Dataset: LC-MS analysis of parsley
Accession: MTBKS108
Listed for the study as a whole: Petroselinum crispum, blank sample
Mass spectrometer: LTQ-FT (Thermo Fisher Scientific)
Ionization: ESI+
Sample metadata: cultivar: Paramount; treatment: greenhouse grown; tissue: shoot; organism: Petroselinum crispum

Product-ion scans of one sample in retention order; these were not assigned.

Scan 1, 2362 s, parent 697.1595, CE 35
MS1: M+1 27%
287.1819=80; 288.1796=91; 289.0840=44; 370.1491=11;
384.2661=14; 397.1407=13; 405.2787=14; 433.3627=11;
490.9307=11; 523.1661=39; 536.1183=86; 537.1131=95;
566.9230=25; 567.5563=23; 609.5500=11; 637.1000=14;
655.4428=24; 666.2251=17; 677.9055=20; 680.3229=25;
681.4918=100; 686.9224=20

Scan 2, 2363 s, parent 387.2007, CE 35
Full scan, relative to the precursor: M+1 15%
371.1461=100

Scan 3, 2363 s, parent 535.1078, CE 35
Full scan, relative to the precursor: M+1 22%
287.0828=100; 449.0632=10

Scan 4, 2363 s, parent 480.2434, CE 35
193.1269=5; 228.0163=5; 241.0629=4; 280.2386=6;
283.2709=7; 287.0427=5; 305.2997=10; 306.0522=8;
317.1719=10; 318.2625=15; 330.7968=6; 341.1104=5;
359.1966=21; 416.1696=7; 426.2871=9; 434.1764=10;
436.4132=17; 443.5086=6; 444.5114=5; 448.0727=11;
451.8203=5; 462.3141=100

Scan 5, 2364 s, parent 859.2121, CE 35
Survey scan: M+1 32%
317.1490=61; 449.2488=6; 479.1716=21; 521.1565=4;
565.0385=77; 611.1742=5; 641.0948=4; 653.1976=2;
697.1242=100; 709.2559=3; 727.1597=98; 773.1243=3

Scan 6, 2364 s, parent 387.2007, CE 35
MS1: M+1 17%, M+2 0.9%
112.8460=6; 167.0756=22; 193.0500=16; 194.1734=5;
199.1843=10; 206.9337=70; 213.1119=8; 225.1372=12;
267.0320=21; 269.0339=8; 281.1650=4; 304.2833=22;
326.2360=5; 327.2760=6; 329.0835=9; 341.1567=9;
342.2806=4; 343.1036=33; 369.2232=100; 370.1648=5;
373.2429=7; 377.6905=11

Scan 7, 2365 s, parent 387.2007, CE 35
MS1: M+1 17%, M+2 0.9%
371.1585=100

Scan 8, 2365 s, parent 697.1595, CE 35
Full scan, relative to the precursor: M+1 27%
287.1135=50; 288.0791=53; 289.1533=50; 317.0944=9;
426.3666=12; 433.4020=10; 448.9288=20; 451.0178=14;
475.3108=10; 517.1790=9; 519.5160=18; 522.2484=18;
523.2305=24; 535.2808=12; 536.5708=56; 537.4277=44;
567.3671=17; 578.5815=10; 637.4478=13; 663.2506=26;
663.9063=18; 681.2878=100

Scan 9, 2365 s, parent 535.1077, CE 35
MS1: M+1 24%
287.0630=100; 449.0465=11

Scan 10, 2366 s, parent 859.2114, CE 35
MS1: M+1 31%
301.9803=3; 317.1818=56; 449.0911=3; 479.0791=23;
521.1755=3; 565.1208=79; 607.1161=3; 611.1484=6;
641.0665=4; 679.0904=2; 683.1342=2; 697.0751=99;
709.2770=2; 727.1163=100; 773.2993=2

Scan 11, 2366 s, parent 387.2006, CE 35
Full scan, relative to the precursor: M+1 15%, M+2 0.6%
115.8958=8; 134.9517=5; 138.9775=5; 147.0683=6;
167.1557=26; 180.1700=7; 207.0853=100; 211.0743=23;
212.9600=8; 224.7481=37; 252.9745=6; 266.3248=10;
267.0555=7; 287.0633=6; 321.1962=10; 329.3560=7;
346.2486=17; 357.1806=10; 360.1010=8; 369.2190=72;
370.1852=20; 373.2230=6

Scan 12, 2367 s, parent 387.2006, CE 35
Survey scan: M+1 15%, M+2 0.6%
370.1416=4; 371.1480=100
